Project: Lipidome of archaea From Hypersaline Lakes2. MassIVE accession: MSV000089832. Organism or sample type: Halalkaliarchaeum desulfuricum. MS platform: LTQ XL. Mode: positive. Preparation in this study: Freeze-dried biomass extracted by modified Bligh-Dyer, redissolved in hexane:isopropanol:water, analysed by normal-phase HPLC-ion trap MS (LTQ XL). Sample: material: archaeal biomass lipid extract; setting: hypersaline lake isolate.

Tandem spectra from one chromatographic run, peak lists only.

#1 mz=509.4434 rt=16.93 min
mass/charge: 489.3630,465.4843,421.4827,328.3410,327.2508,315.2369,309.2032,271.2852,265.3027,239.2968,227.0786,221.2395,177.2216,133.1224
Height: 0.09,0.09,0.14,0.13,1.00,0.38,0.08,0.18,0.08,0.06,0.05,0.20,0.16,0.31

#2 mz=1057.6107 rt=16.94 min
mass/charge: 1055.6771,1054.6436,1040.8218,1039.8080,1038.8711,1037.1968,1027.3102,1022.3163,1021.6483,921.6973,780.7407,761.4319,760.1252,672.7527
Height: 0.72,0.48,1.00,1.00,0.36,0.43,0.16,0.21,0.23,0.20,0.69,0.49,0.18,0.17

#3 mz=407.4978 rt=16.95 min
mass/charge: 360.4264
Height: 1.00

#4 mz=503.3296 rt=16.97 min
mass/charge: 378.2773,377.2841,252.1700,251.0528
Height: 0.20,1.00,0.03,0.26

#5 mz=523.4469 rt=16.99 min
mass/charge: 506.2824,505.3852,503.4563,487.5970,435.4430,330.2844,329.2390,328.3537,327.3317,285.3200,265.2501,221.1816,177.1980,133.1308
Height: 0.08,0.16,0.09,0.09,0.17,0.08,0.63,0.14,1.00,0.27,0.13,0.24,0.37,0.36

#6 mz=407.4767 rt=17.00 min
mass/charge: 362.3886,361.3910,360.4209
Height: 0.03,0.24,1.00

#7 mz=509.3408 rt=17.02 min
mass/charge: 507.3795,490.4417,489.3617,465.5334,421.4079,328.2524,327.2356,316.3745,315.2324,309.3133,271.3258,265.2266,221.1411,177.1199
Height: 0.04,0.04,0.09,0.14,0.16,0.14,1.00,0.08,0.42,0.09,0.15,0.08,0.18,0.22

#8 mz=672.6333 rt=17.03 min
mass/charge: 670.4736,656.4531,655.5365,654.6749,653.5818,652.7863,621.8654,620.9205,612.4412,611.6578,569.0434,431.2515,345.2513,259.1790
Height: 0.13,0.10,0.50,0.99,0.86,0.17,0.15,1.00,0.20,0.10,0.10,0.10,0.11,0.19

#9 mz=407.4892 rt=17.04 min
mass/charge: 360.4137
Height: 1.00

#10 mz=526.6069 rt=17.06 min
mass/charge: 510.4233,509.4505,507.4392,328.4084,327.3266
Height: 0.28,1.00,0.10,0.02,0.09

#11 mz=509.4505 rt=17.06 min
mass/charge: 489.3838,465.4466,421.4378,328.2754,327.2779,316.1004,315.2383,309.1176,271.3175,265.2236,227.1623,221.1874,177.1944,133.1201
Height: 0.11,0.12,0.15,0.13,1.00,0.13,0.46,0.07,0.24,0.07,0.06,0.14,0.20,0.30

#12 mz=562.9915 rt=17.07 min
mass/charge: 560.5784,546.4446,545.4111,544.4378,543.4691,542.4316,527.4500,525.3546,504.5059,503.3842,502.2763,501.4154,474.4303,419.6892
Height: 1.00,0.56,0.64,0.83,0.58,0.29,0.12,0.15,0.14,0.52,0.13,0.20,0.23,0.13

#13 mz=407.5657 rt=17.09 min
mass/charge: 391.4313,389.2723,363.3407,361.4415
Height: 0.05,0.02,0.03,1.00

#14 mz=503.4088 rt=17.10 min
mass/charge: 378.2988,377.2064,252.0932,251.0765
Height: 0.21,1.00,0.03,0.22

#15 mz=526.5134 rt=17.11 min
mass/charge: 510.4309,509.3146,507.2393,327.2459
Height: 0.28,1.00,0.16,0.09

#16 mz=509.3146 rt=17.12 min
mass/charge: 507.3518,489.3054,465.4360,421.4413,328.3083,327.2347,316.2307,315.1763,309.2768,271.2097,265.1674,227.1766,221.2049,133.1014
Height: 0.07,0.15,0.14,0.17,0.08,1.00,0.13,0.56,0.07,0.28,0.10,0.08,0.22,0.35

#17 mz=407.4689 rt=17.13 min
mass/charge: 360.4055
Height: 1.00

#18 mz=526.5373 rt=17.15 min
mass/charge: 510.5774,509.5345,507.4183,327.2962
Height: 0.25,1.00,0.17,0.08

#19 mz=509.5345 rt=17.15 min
mass/charge: 507.4241,490.4438,489.4387,465.5599,463.3893,421.4337,377.3525,327.2990,315.3165,265.1762,226.9939,221.2371,183.1651,177.1411
Height: 0.12,0.06,0.13,0.09,0.05,0.20,0.06,1.00,0.43,0.09,0.05,0.16,0.04,0.20

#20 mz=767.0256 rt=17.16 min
mass/charge: 764.7371,750.6868,749.6669,748.5014,747.6097,746.8315,731.7282,713.8481,525.2999,495.5610,406.4844,384.3472,382.4052,381.4271
Height: 0.03,0.06,0.10,0.15,0.12,0.06,0.03,0.04,0.03,0.03,0.07,1.00,0.06,0.08

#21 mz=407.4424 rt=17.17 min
mass/charge: 362.3382,361.4440,360.4204
Height: 0.04,0.24,1.00

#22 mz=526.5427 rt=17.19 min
mass/charge: 510.4564,509.4683,508.4383,507.3910,506.7757,328.3486,327.2639
Height: 0.29,1.00,0.08,0.20,0.04,0.02,0.11

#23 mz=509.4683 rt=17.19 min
mass/charge: 507.3943,490.4885,489.3372,465.4881,421.4269,328.2863,327.2679,315.1851,309.2768,271.2577,227.0997,221.2653,177.1859,133.1632
Height: 0.09,0.08,0.25,0.12,0.20,0.11,1.00,0.41,0.11,0.16,0.08,0.13,0.18,0.34

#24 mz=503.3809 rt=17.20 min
mass/charge: 378.2570,377.2790,251.0623
Height: 0.18,1.00,0.25

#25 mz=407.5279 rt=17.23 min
mass/charge: 362.4416,361.4193,360.3449
Height: 0.04,0.27,1.00

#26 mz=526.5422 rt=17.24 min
mass/charge: 510.4945,509.5465,507.4289,506.5280,397.4649,328.2991,327.2990
Height: 0.27,1.00,0.30,0.02,0.02,0.03,0.12

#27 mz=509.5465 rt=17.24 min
mass/charge: 507.4953,489.3003,465.3985,463.3352,421.3977,328.2335,327.2116,316.3040,315.2337,309.3013,271.2396,221.1732,177.1769,133.0580
Height: 0.18,0.31,0.11,0.10,0.19,0.13,1.00,0.09,0.36,0.11,0.20,0.21,0.18,0.27

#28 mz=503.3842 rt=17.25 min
mass/charge: 378.2739,377.2603,251.0542
Height: 0.16,1.00,0.23

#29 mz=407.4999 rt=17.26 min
mass/charge: 360.4203
Height: 1.00

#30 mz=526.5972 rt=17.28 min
mass/charge: 524.4620,510.4666,509.4483,508.4937,507.3325,328.2729,327.3431
Height: 0.02,0.25,1.00,0.14,0.38,0.02,0.09

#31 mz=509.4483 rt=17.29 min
mass/charge: 507.4345,490.5070,489.3551,465.4179,463.3969,421.4457,403.3632,328.3482,327.2674,315.3049,283.2829,221.1553,177.1928,133.0995
Height: 0.20,0.13,0.33,0.12,0.13,0.15,0.07,0.10,1.00,0.45,0.08,0.17,0.15,0.36

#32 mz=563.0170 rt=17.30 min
mass/charge: 561.4526,560.5439,553.5775,552.2759,547.4561,546.5621,545.5390,544.5545,543.4267,542.5838,518.4882,517.3165,503.3756,324.3424
Height: 1.00,0.73,0.11,0.11,0.28,0.28,0.52,0.44,0.30,0.21,0.12,0.11,0.16,0.18

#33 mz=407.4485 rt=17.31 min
mass/charge: 361.3951,360.3979
Height: 0.24,1.00

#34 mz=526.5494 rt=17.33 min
mass/charge: 510.4076,509.4509,508.5340,507.3803,506.4437,397.3050,328.2722,327.3640
Height: 0.32,1.00,0.15,0.40,0.03,0.02,0.02,0.13

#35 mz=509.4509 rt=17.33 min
mass/charge: 507.3585,490.4330,489.4265,465.3914,463.2910,421.4412,377.2570,328.2503,327.2745,315.2071,271.2822,221.0913,177.1888,133.1789
Height: 0.15,0.10,0.31,0.11,0.08,0.14,0.08,0.10,1.00,0.46,0.20,0.14,0.25,0.27

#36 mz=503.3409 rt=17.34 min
mass/charge: 378.3645,377.2772,252.0528,251.0850
Height: 0.21,1.00,0.03,0.27

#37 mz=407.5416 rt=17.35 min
mass/charge: 362.4400,361.4265,360.4120
Height: 0.03,0.24,1.00

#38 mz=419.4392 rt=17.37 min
mass/charge: 417.4503,403.4668,402.3651,401.3531,400.2886,399.4034,384.2803,383.1753,373.3552,372.3521,361.3307,360.3969,359.2096,239.2466
Height: 0.87,0.58,0.97,0.78,0.44,0.61,0.22,1.00,0.27,0.46,0.19,0.23,0.31,0.32

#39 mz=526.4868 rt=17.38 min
mass/charge: 510.4582,509.4365,508.3198,507.3486,397.3802,327.2751,282.3312
Height: 0.27,1.00,0.14,0.46,0.02,0.12,0.02

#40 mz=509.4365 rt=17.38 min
mass/charge: 507.5190,490.2219,489.3141,465.4056,463.2702,421.4401,328.2831,327.2979,315.3560,309.1776,271.3297,265.1540,221.2452,177.1516
Height: 0.23,0.12,0.46,0.10,0.11,0.17,0.12,1.00,0.45,0.09,0.20,0.09,0.18,0.18

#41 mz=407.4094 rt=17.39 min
mass/charge: 362.4435,361.3836,360.3227
Height: 0.04,0.25,1.00

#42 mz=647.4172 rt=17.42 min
mass/charge: 645.4218,631.4240,630.5221,629.4586,628.6115,627.6559,611.3644,593.2886,591.5582,579.3720,529.4943,441.4500,406.4971,291.3460
Height: 1.00,0.35,0.51,0.61,0.53,0.40,0.21,0.30,0.21,0.26,0.26,0.38,0.56,0.23

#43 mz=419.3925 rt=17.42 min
mass/charge: 417.4489,403.4180,402.3790,401.3471,400.2296,384.3881,383.4104,374.3748,373.4000,372.4212,359.2177,336.3285,275.0822,166.9637
Height: 0.54,0.75,0.89,0.84,0.66,0.36,1.00,0.28,0.26,0.42,0.35,0.26,0.29,0.28

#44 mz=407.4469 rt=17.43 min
mass/charge: 362.4134,361.3731,360.3863
Height: 0.03,0.23,1.00

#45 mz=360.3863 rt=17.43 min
mass/charge: 360.3908,277.2809,221.0958,146.8664
Height: 1.00,0.10,0.06,0.23

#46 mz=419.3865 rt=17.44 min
mass/charge: 417.4218,403.3701,402.4042,401.4051,399.3259,384.4529,383.2372,372.2184,359.1647,358.2063,357.3640,275.0692,239.2136,127.1431
Height: 0.40,0.55,1.00,0.91,0.43,0.20,0.88,0.52,0.32,0.18,0.30,0.29,0.16,0.20

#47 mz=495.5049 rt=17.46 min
mass/charge: 476.9833,451.4803,407.4029,328.3258,327.2534,309.2433,302.2393,301.1675,265.2154,257.2756,221.2087,213.1646,177.0867,133.0596
Height: 0.05,0.16,0.20,0.12,1.00,0.12,0.09,0.57,0.11,0.26,0.20,0.07,0.32,0.42

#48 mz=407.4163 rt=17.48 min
mass/charge: 360.4387
Height: 1.00

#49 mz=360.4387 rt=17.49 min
mass/charge: 245.2373,165.0362,148.1423
Height: 1.00,0.57,0.25

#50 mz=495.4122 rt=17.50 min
mass/charge: 477.5512,452.4391,451.4623,408.4200,407.3016,328.3185,327.3145,309.3098,301.3375,283.2787,265.2378,221.2166,213.1036,169.1833
Height: 0.05,0.04,0.16,0.04,0.26,0.16,1.00,0.11,0.61,0.06,0.12,0.22,0.10,0.03

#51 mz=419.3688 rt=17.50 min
mass/charge: 417.3867,403.4195,402.3582,401.3341,400.3737,399.2544,384.3719,383.3188,373.3608,372.4434,361.3495,359.3538,357.2286,167.0978
Height: 0.65,0.57,0.61,1.00,0.79,0.57,0.45,0.61,0.19,0.61,0.26,0.44,0.22,0.23

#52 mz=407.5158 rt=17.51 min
mass/charge: 362.4395,361.3635,360.3782
Height: 0.04,0.26,1.00

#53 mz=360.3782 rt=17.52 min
mass/charge: 360.3757,276.1923,211.2330,163.1717,147.1620
Height: 1.00,0.04,0.10,0.14,0.55

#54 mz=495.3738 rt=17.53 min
mass/charge: 451.4427,407.4577,328.2746,327.2099,309.2992,302.2885,301.1554,283.2813,265.1391,257.1693,239.2664,221.2108,177.1205,133.1373
Height: 0.19,0.22,0.14,1.00,0.12,0.08,0.56,0.07,0.10,0.32,0.06,0.17,0.30,0.37

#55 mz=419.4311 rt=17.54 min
mass/charge: 417.3260,403.4283,402.4361,401.4035,400.3259,399.2541,384.2299,383.2588,374.4077,373.2552,372.3021,357.2754,210.1680,209.2202
Height: 0.67,0.43,1.00,0.90,0.60,0.55,0.40,0.79,0.28,0.29,0.31,0.46,0.24,0.24

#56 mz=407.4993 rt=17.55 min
mass/charge: 360.4209
Height: 1.00

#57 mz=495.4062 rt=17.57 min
mass/charge: 451.4434,408.4247,407.3543,328.2631,327.3201,309.2038,302.3580,301.2685,265.1795,258.2502,257.2610,221.1908,177.1488,133.1232
Height: 0.17,0.06,0.16,0.12,1.00,0.12,0.08,0.51,0.10,0.06,0.28,0.19,0.28,0.39

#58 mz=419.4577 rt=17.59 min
mass/charge: 417.4225,402.4168,401.3363,400.1478,399.3276,385.4307,384.3389,383.3704,372.6688,360.1336,359.0887,211.2322,167.0699,149.1046
Height: 0.81,0.84,1.00,0.51,0.60,0.21,0.28,0.94,0.40,0.18,0.25,0.22,0.26,0.34

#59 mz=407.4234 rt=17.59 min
mass/charge: 391.4299,360.3793
Height: 0.03,1.00

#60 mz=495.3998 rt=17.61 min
mass/charge: 451.4644,407.3923,328.2038,327.2078,309.1655,302.2814,301.2176,265.1928,258.2960,257.2606,221.2156,213.1192,177.1709,133.1232
Height: 0.16,0.22,0.14,1.00,0.12,0.09,0.57,0.07,0.06,0.33,0.22,0.06,0.31,0.47

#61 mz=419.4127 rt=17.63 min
mass/charge: 417.3499,403.4349,401.3634,400.3903,399.4001,385.1603,384.1455,383.2473,374.3600,373.3300,372.3436,361.2585,167.0979,148.9728
Height: 0.46,0.87,1.00,0.59,0.56,0.39,0.43,1.00,0.31,0.28,0.47,0.27,0.26,0.25

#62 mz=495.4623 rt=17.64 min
mass/charge: 451.3897,407.4294,328.2042,327.2533,309.2584,302.2856,301.1806,283.2349,265.2446,257.1493,221.2389,213.0528,133.0741,117.1308
Height: 0.11,0.23,0.14,1.00,0.11,0.08,0.52,0.04,0.11,0.32,0.24,0.05,0.40,0.05

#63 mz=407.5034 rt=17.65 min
mass/charge: 391.4079,360.4011
Height: 0.03,1.00

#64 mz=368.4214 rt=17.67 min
mass/charge: 351.4135,350.3781,348.7466,333.3983,235.1725,211.0719,207.2489,189.1825,185.1559,165.1802,151.1522,135.1568,111.0507,85.0846
Height: 0.69,1.00,0.03,0.60,0.05,0.03,0.11,0.03,0.03,0.03,0.04,0.03,0.07,0.03

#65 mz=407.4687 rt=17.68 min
mass/charge: 391.4333,362.4401,361.4459,360.4211
Height: 0.02,0.03,0.25,1.00

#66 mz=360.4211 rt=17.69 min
mass/charge: 307.4083,250.3766,163.1281,147.2195
Height: 0.73,0.31,0.17,1.00

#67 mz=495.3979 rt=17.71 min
mass/charge: 451.3757,407.4154,328.2816,327.2465,309.1935,302.2100,301.1910,265.3001,258.3128,257.2798,221.2234,213.1251,177.2261,133.0962
Height: 0.14,0.20,0.11,1.00,0.11,0.09,0.47,0.12,0.05,0.35,0.17,0.05,0.26,0.41

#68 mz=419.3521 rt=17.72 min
mass/charge: 417.3800,402.3716,401.3605,400.3239,399.3918,384.4027,383.3894,373.3763,360.4143,359.3318,333.3525,275.2098,167.1970,107.1385
Height: 0.64,0.72,1.00,0.56,0.46,0.45,0.70,0.22,0.21,0.26,0.27,0.21,0.21,0.23

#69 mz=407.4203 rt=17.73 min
mass/charge: 391.3561,361.3323,360.3703
Height: 0.03,0.24,1.00

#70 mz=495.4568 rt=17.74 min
mass/charge: 451.4189,407.2850,328.3354,327.3387,309.1940,302.3077,301.2426,283.2840,265.2319,257.2615,221.1293,213.1074,177.1060,133.1297
Height: 0.17,0.22,0.14,1.00,0.11,0.11,0.61,0.06,0.09,0.35,0.21,0.07,0.26,0.43

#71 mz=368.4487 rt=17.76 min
mass/charge: 352.4365,351.4081,350.4212,333.3714,316.6952,249.3108,221.1504,207.2634,193.2000
Height: 0.11,0.40,1.00,0.35,0.02,0.03,0.08,0.04,0.03

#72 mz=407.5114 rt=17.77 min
mass/charge: 391.3999,362.4382,361.3939,360.3833
Height: 0.03,0.03,0.25,1.00

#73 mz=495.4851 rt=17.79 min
mass/charge: 451.5174,407.3315,328.2757,327.3220,309.2676,302.3632,301.2849,265.1895,258.2683,257.2618,221.1796,213.0594,177.1639,133.1300
Height: 0.12,0.21,0.11,1.00,0.09,0.08,0.45,0.08,0.06,0.23,0.23,0.06,0.28,0.47

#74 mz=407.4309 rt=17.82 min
mass/charge: 391.4323,360.4228
Height: 0.03,1.00

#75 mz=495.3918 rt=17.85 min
mass/charge: 451.4682,407.3985,328.3815,327.3542,309.3237,302.3523,301.2501,283.2994,265.2614,257.3117,221.1935,212.9738,177.1238,133.1517
Height: 0.11,0.21,0.12,1.00,0.11,0.08,0.52,0.05,0.10,0.28,0.23,0.06,0.31,0.45

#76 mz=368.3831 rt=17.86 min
mass/charge: 351.2828,334.3327,333.3494,315.3289,263.2542,249.2523,235.2153,231.2741,225.2732,217.1452,157.1096,139.1309,133.1632,125.0966
Height: 1.00,0.07,0.81,0.24,0.08,0.06,0.06,0.04,0.04,0.05,0.05,0.10,0.05,0.11

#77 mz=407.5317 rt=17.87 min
mass/charge: 391.2797,360.3857
Height: 0.03,1.00

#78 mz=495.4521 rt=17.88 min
mass/charge: 451.4345,408.4640,407.4539,328.3225,327.2748,309.2180,302.3714,301.3524,265.1694,257.3166,221.1648,213.0684,177.1916,133.1023
Height: 0.12,0.04,0.18,0.14,1.00,0.10,0.10,0.49,0.12,0.32,0.18,0.07,0.25,0.36

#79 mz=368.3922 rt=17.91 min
mass/charge: 352.2909,351.3454,350.3823,334.3904,333.3634,267.1630,235.2421,221.1781,217.1711,207.2493,163.1190,151.1350,147.1836,125.1268
Height: 0.06,0.79,1.00,0.06,0.52,0.05,0.06,0.10,0.05,0.04,0.04,0.04,0.04,0.05

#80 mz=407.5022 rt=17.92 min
mass/charge: 391.2708,361.4090,360.3745
Height: 0.05,0.26,1.00

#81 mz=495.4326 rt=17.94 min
mass/charge: 475.3225,451.4344,407.4946,328.3706,327.3394,309.2613,302.3358,301.2022,265.2010,257.2329,221.1479,213.1505,177.1833,133.1086
Height: 0.04,0.17,0.19,0.13,1.00,0.08,0.08,0.56,0.12,0.29,0.17,0.08,0.34,0.38

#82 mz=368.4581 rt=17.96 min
mass/charge: 351.4164,333.3421,263.3232,249.2926,231.2819,225.1084,221.1555,209.2568,207.1710,198.1556,189.2199,175.1247,151.1515,147.1782
Height: 1.00,0.82,0.06,0.13,0.07,0.06,0.18,0.08,0.09,0.05,0.05,0.10,0.06,0.07

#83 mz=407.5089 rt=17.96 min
mass/charge: 391.4355,361.3555,360.3578
Height: 0.04,0.25,1.00

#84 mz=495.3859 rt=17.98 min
mass/charge: 451.5075,407.3939,328.3513,327.2761,309.3467,302.2773,301.2808,283.3103,265.1835,257.2751,221.2039,213.1480,177.1504,133.1465
Height: 0.12,0.16,0.14,1.00,0.09,0.09,0.52,0.05,0.09,0.24,0.18,0.07,0.26,0.37

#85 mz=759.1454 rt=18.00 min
mass/charge: 756.6786,742.5944,741.6045,740.7767,739.4379,707.5836,706.8076,697.9163,663.8397,654.8812,374.1960,368.3933,345.2164,259.1613
Height: 0.19,0.27,0.65,0.74,0.69,0.57,1.00,0.48,0.25,0.29,0.21,0.50,0.26,0.22

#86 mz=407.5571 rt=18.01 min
mass/charge: 391.4485,362.4075,361.3652,360.3689
Height: 0.03,0.03,0.24,1.00

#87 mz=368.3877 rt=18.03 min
mass/charge: 352.4013,351.3626,350.4099,333.3877,235.2209,233.1608,223.2084,207.1940,175.1060,166.9601,111.0927
Height: 0.09,0.76,1.00,0.45,0.07,0.04,0.03,0.04,0.02,0.03,0.12

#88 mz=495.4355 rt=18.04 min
mass/charge: 451.3587,407.3407,328.2497,327.2604,309.1501,302.3204,301.1615,283.1761,265.2465,257.1700,221.1940,213.0705,177.1426,133.1763
Height: 0.15,0.19,0.14,1.00,0.11,0.10,0.49,0.05,0.09,0.24,0.19,0.07,0.24,0.32

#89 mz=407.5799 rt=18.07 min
mass/charge: 391.3895,362.3931,361.3805,360.4087
Height: 0.05,0.05,0.25,1.00

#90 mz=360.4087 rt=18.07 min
mass/charge: 341.1701,279.2505,276.3903,147.0581
Height: 0.68,0.68,1.00,0.35

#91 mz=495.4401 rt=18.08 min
mass/charge: 451.4629,407.3920,388.9842,328.3627,327.3099,309.3690,302.2908,301.2228,283.3192,265.1805,257.3117,221.0925,177.1747,133.1121
Height: 0.14,0.19,0.04,0.12,1.00,0.12,0.07,0.53,0.04,0.11,0.31,0.21,0.28,0.44
